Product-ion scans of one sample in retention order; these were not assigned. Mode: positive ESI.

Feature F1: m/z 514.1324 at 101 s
63.8937 312
63.8974 245
162.0288 64
169.0471 202
170.0211 158
184.0368 76
185.0441 60
230.0419 373
272.0509 78
299.2281 34
307.0815 36
325.0884 232
332.0777 41
358.0890 81
367.0998 534
368.1048 47
374.0837 369
402.9719 42
478.9290 39
514.1317 999

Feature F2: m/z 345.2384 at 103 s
55.0549 25
69.0705 27
96.0810 84
101.0600 21
114.0915 999
115.0754 29
115.0951 45
132.1017 173
214.1437 28
227.1754 85
228.1592 610
229.1629 54
245.1855 167
327.2274 246
328.2305 28

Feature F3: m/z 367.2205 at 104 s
188.8853 14
236.1260 18
367.2200 999

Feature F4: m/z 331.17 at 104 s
137.0595 266
138.0627 38
143.0490 116
151.0749 38
175.0751 233
176.0787 50
192.1017 999
193.1052 204
267.1013 30
299.1276 73
300.1304 26
331.1716 38

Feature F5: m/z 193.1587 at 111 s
55.0549 81
61.0112 58
69.0341 109
69.0703 92
71.0495 65
81.0703 215
83.0495 73
83.0858 87
93.0701 142
95.0859 356
97.0651 139
97.1013 67
105.0701 156
107.0859 249
109.0651 89
109.1014 353
119.0856 430
121.1016 157
123.0806 148
123.1168 100
133.1012 299
135.1168 451
137.0961 131
147.1166 93
149.1321 215
151.1117 72
175.1480 633
193.1586 999

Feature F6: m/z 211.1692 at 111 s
55.0549 236
69.0704 371
81.0704 563
83.0496 221
83.0860 271
93.0702 461
94.0654 327
95.0859 939
99.0807 694
105.0702 255
107.0858 569
109.0652 214
109.1015 999
111.0805 250
119.0605 292
119.0857 539
121.1012 322
123.0805 248
123.1171 367
133.1009 478
135.1167 833
137.0957 273
149.1325 331
151.1485 310
175.1479 765
179.0702 414
193.1588 475
211.1693 334

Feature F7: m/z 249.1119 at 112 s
128.0619 51
129.0699 178
131.0854 354
141.0696 61
143.0852 85
144.0568 58
145.0652 62
157.0647 157
159.0802 785
160.0831 67
161.0960 246
170.0721 81
171.0800 181
172.0514 54
173.0597 80
175.0750 57
187.0751 506
188.0798 88
189.0908 265
199.0753 90
203.0700 51
204.0779 313
205.0838 79
216.0786 99
219.1016 57
221.1168 72
231.1013 223
249.1118 999

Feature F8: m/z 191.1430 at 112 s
69.0341 71
69.0704 33
81.0704 21
83.0496 56
93.0702 20
95.0495 17
95.0858 31
97.0651 14
105.0703 13
107.0858 157
109.0649 18
109.1012 13
119.0857 21
121.0649 32
121.1013 89
123.0807 13
131.0855 44
133.1012 84
135.0804 60
135.1168 37
145.1011 17
147.1168 51
149.0961 30
149.1323 54
158.1089 23
163.1479 25
173.1324 110
191.1429 999

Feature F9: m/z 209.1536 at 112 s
69.0340 86
69.0704 135
81.0704 80
83.0496 250
83.0861 69
93.0702 135
95.0859 258
97.0651 105
107.0858 446
109.0650 104
109.1013 189
111.0806 110
121.1012 387
125.0962 164
133.1012 244
135.0807 97
135.1168 999
136.1201 86
147.1168 83
149.0962 72
149.1324 299
151.1116 678
153.0909 213
163.1480 203
173.1322 196
191.1429 431
203.9383 68
209.1534 223

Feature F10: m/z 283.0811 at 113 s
63.9373 27
69.0341 59
81.0340 167
85.0289 64
95.0495 29
97.0287 33
109.0286 69
113.1075 23
114.0915 217
121.0285 999
122.0318 49
139.0389 98
228.1598 20

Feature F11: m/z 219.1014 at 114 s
98.0604 58
129.0699 131
131.0855 267
134.9559 70
141.0697 181
150.9507 82
152.9669 39
157.0113 37
157.0646 188
158.0722 47
159.0065 23
159.0804 332
160.0520 42
161.0964 42
169.0645 171
170.0720 58
173.0970 23
174.0673 468
175.0747 120
186.0671 133
187.0743 40
189.0908 999
190.0943 104
191.1065 61
192.9617 118
201.0907 416
202.0941 42
219.1014 404

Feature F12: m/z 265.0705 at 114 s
63.9075 294
69.0340 89
71.0498 30
81.0340 694
99.0445 36
109.0287 340
121.0285 999
122.0318 39
127.0389 26
135.1172 21
139.0394 37
142.9503 43
226.8936 20
265.0710 93

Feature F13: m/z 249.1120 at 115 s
105.0701 114
119.0852 68
129.0697 194
131.0858 294
143.0856 73
144.0570 53
145.0654 46
147.1167 114
157.0646 170
159.0804 655
161.0959 195
169.0763 42
170.0716 40
170.9139 60
171.0797 128
175.0742 49
187.0752 479
188.0794 50
188.9255 162
189.0911 222
199.0753 71
203.9374 104
204.0779 324
208.9442 58
216.0781 49
226.9541 63
231.1012 208
249.1115 999

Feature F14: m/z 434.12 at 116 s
271.0593 53
281.0808 31
283.0598 999
284.0632 399
285.0660 41
295.0603 68
297.0749 23
309.0400 25
309.0750 188
310.0779 81
313.0703 754
314.0735 328
315.0758 37
323.0909 229
324.0946 107
333.0752 30
334.0789 24
337.0703 312
338.0738 165
349.0704 178
350.0737 68
351.0866 53
352.0887 26
361.0703 125
362.0736 77
379.0818 118
380.0855 54
397.0894 25

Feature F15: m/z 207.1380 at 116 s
69.0340 54
81.0704 86
85.0288 999
95.0858 55
105.0700 76
107.0856 77
109.0650 48
109.1013 197
119.0854 80
121.1012 146
123.0805 56
123.1168 792
124.1204 53
125.0594 102
131.0857 45
145.1010 63
147.0801 94
147.1166 153
149.0229 25
149.0960 253
151.0752 72
161.1326 43
165.1274 26
171.1168 40
174.9846 45
184.9692 211
189.1272 150
207.1379 322

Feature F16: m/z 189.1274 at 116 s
68.0845 22
73.9464 23
79.0216 40
93.0704 25
105.0702 107
119.0854 187
129.0701 30
131.0853 27
133.1010 42
136.8672 23
137.0115 26
144.9470 155
145.1016 176
145.9502 27
147.0805 121
147.1167 339
148.1205 25
156.0932 253
157.0652 39
159.1168 118
161.0959 40
161.1319 50
165.0060 28
171.1165 761
172.1202 41
174.0660 32
174.1041 101
189.1273 999

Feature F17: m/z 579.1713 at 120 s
71.0497 228
85.0288 247
129.0543 21
287.0545 999
288.0580 347
289.0591 24

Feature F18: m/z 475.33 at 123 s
62.9610 19
63.8915 55
63.8950 276
136.1235 19
191.8822 21
207.0534 16
475.3252 999

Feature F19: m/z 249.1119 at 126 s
69.0706 53
105.0700 68
114.0913 70
119.0858 61
129.0698 264
131.0858 262
141.0696 59
143.0845 46
145.1006 74
147.1166 58
157.0646 92
159.0802 840
161.0959 205
170.0724 66
170.9136 51
171.0799 195
187.0756 685
188.9253 180
189.0908 254
199.0745 48
203.9379 81
204.0777 324
208.9433 93
216.0777 73
226.9543 227
231.1016 100
231.1378 200
249.1121 999

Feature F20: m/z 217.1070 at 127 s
55.0549 98
83.0496 180
83.0860 32
85.0651 42
87.0445 49
89.0237 49
89.0601 81
101.0600 139
111.0442 616
112.0475 34
113.0601 21
127.0754 79
129.0546 112
155.0701 999
156.0734 74
157.0109 55
173.0807 412
174.0839 30
199.0965 30
217.1068 217

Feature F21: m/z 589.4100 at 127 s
63.7247 23
589.4125 999

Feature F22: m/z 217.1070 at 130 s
55.0549 113
61.0113 58
83.0496 203
85.0652 39
87.0445 61
89.0236 41
89.0602 98
101.0600 159
111.0442 651
112.0476 30
127.0752 78
129.0546 119
155.0701 999
156.0731 63
157.0109 366
173.0807 415
174.0840 44
174.9850 28
199.0964 37
217.1063 273

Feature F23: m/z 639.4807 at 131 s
96.0811 33
113.1075 26
114.0915 999
131.1179 35
170.0640 26
209.1642 146
226.1910 47
227.1751 310
228.1593 272
244.2019 84
322.2489 110
339.2736 48
340.2585 132
341.2416 193
357.2861 109
453.3425 25
470.3663 89

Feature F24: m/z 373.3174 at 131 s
114.0914 999
218.0118 52
227.1746 98
244.2028 68
288.7598 48
294.9548 324
320.3208 49

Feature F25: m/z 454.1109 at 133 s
63.9591 716
72.0990 45
80.0367 45
89.9015 43
114.0915 198
121.0285 80
172.0371 229
209.1632 58
223.9181 43
305.0620 282
389.7989 44
454.1098 999

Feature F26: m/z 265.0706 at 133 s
53.0392 51
63.9025 32
63.9062 77
69.0341 123
71.0496 29
81.0339 781
82.0372 33
97.0288 46
99.0445 53
109.0286 316
121.0285 999
122.0317 46
127.0388 31
139.0389 79
265.0705 94

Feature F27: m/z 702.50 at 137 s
701.4938 999
702.4969 903

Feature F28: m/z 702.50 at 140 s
64.2480 19
702.4965 999

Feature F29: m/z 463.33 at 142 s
96.0810 14
114.0915 107
115.0949 10
209.1646 16
228.1595 13
286.0451 18
301.0703 411
302.0738 60
463.3250 999

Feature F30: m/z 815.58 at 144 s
64.0537 50
815.5798 999

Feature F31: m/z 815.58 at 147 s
64.0537 94
64.0567 13
151.0376 6
252.9690 6
815.5800 999

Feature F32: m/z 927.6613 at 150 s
927.6607 999

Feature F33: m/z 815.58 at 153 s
131.9071 6
162.0016 6
240.7398 6
307.9924 6
479.9598 6
709.2480 7
815.5800 999

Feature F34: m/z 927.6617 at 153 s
927.6615 999

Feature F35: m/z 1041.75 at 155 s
1040.7460 827
1041.7484 999

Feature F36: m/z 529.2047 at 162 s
57.9763 35
63.9132 693
86.0656 42
112.9112 39
114.0916 507
159.0418 531
185.0428 70
351.1212 62
366.1446 64
367.1508 250
529.2043 999

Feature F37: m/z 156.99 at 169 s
53.9397 59
72.9375 29
74.9379 165
78.9974 111
92.9483 52
97.0077 310
106.9920 631
110.0712 46
113.9634 23
114.9649 25
115.9640 518
125.0024 999
126.9552 75
133.9497 39
133.9743 135
144.9656 31
151.9607 22

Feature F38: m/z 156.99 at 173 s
53.9397 56
64.9441 23
72.9375 30
74.9380 164
78.9974 113
92.9483 57
97.0078 287
106.9920 642
110.0713 40
113.9637 33
114.9653 25
115.9641 522
125.0024 999
126.9553 75
133.9499 39
133.9744 122
144.9661 28
151.9596 24

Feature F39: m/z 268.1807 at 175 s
74.0969 999
75.1002 28
175.1227 117
195.0914 469
196.0951 43
268.1805 137

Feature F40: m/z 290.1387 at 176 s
164.0701 44
206.0809 67
218.0810 559
219.0846 56
230.0812 35
254.1172 29
257.1042 34
272.1277 999
273.1311 124
290.1382 341

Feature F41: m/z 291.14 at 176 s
64.0445 43
164.0703 68
206.0812 79
218.0810 661
219.0843 168
230.0812 41
254.1170 29
257.1041 41
272.1277 999
273.1310 408
274.1329 33
291.1416 133

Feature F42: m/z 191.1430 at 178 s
61.0113 88
67.0548 98
69.0705 72
71.0497 280
81.0704 87
85.0651 159
93.0701 135
95.0496 99
95.0858 131
97.0651 101
105.0701 188
105.9630 87
107.0857 604
109.0650 104
109.1013 658
119.0856 93
121.0648 114
121.1013 467
123.0805 170
131.0854 396
133.1010 323
135.0802 350
145.1010 125
147.1167 261
149.0963 111
149.1324 163
173.1323 493
191.1428 999

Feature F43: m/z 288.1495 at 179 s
94.0655 103
195.0916 999
196.0951 90
288.1492 649

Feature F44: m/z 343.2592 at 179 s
98.0969 154
113.1075 40
114.0915 999
132.1018 80
227.1760 22
228.1595 174
245.1858 78

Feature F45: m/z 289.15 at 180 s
92.0496 31
94.0654 103
135.0802 23
195.0914 999
196.0948 209
272.1279 35
289.1522 219

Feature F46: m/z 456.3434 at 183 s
96.0810 29
113.1070 22
114.0913 999
115.0947 28
132.1018 21
209.1646 56
211.1801 28
227.1752 83
228.1589 301
245.1850 114
340.2585 49
341.2424 86
358.2693 54

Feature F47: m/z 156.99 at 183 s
53.9397 56
72.9375 34
74.9380 161
78.9974 112
92.9483 55
97.0078 316
106.9920 672
110.0713 48
113.9639 28
114.9654 21
115.9641 541
125.0024 999
126.9553 69
133.9498 39
133.9744 134
144.9661 28
151.9604 21

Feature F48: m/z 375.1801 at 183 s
105.0694 36
114.0916 645
137.0598 49
147.0805 62
161.0594 999
161.0959 231
163.0757 44
167.0699 37
176.0843 40
181.0852 195
181.8199 40
189.0907 455
192.0777 73
193.0862 44
195.1012 158
201.7676 42
207.1010 94
208.1085 167
228.1581 43
281.0546 38
330.3779 46

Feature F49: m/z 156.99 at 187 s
53.9397 53
72.9376 32
74.9380 176
78.9974 92
92.9482 66
97.0078 288
106.9921 627
110.0714 36
113.9636 32
114.9651 24
115.9641 625
125.0024 999
126.9553 71
133.9497 30
133.9744 150
144.9658 27

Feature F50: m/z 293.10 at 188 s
55.0550 20
67.0548 29
69.0339 125
81.0704 38
83.0495 27
93.0703 29
95.0856 27
105.0708 21
107.0859 33
111.0443 25
119.0496 27
121.1013 22
133.1007 23
147.0439 999
148.0472 27

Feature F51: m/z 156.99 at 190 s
53.9397 49
72.9376 30
74.9380 190
78.9974 116
92.9483 69
97.0078 285
106.9921 651
110.0713 38
113.9636 36
114.9657 26
115.9641 631
125.0024 999
126.9553 74
133.9497 39
133.9744 130
144.9658 26
151.9601 20

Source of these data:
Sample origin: Euphorbiaceae
Instrument: Q-Exactive Plus
Preparation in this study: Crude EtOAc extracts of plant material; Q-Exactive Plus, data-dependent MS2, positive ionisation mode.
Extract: ethyl acetate
Material: plant crude extract
Method: Q-Exactive Plus, ddMS2, positive mode
Setting: New Caledonia
Dataset: New Caledonian Euphorbiaceae part1
Accession: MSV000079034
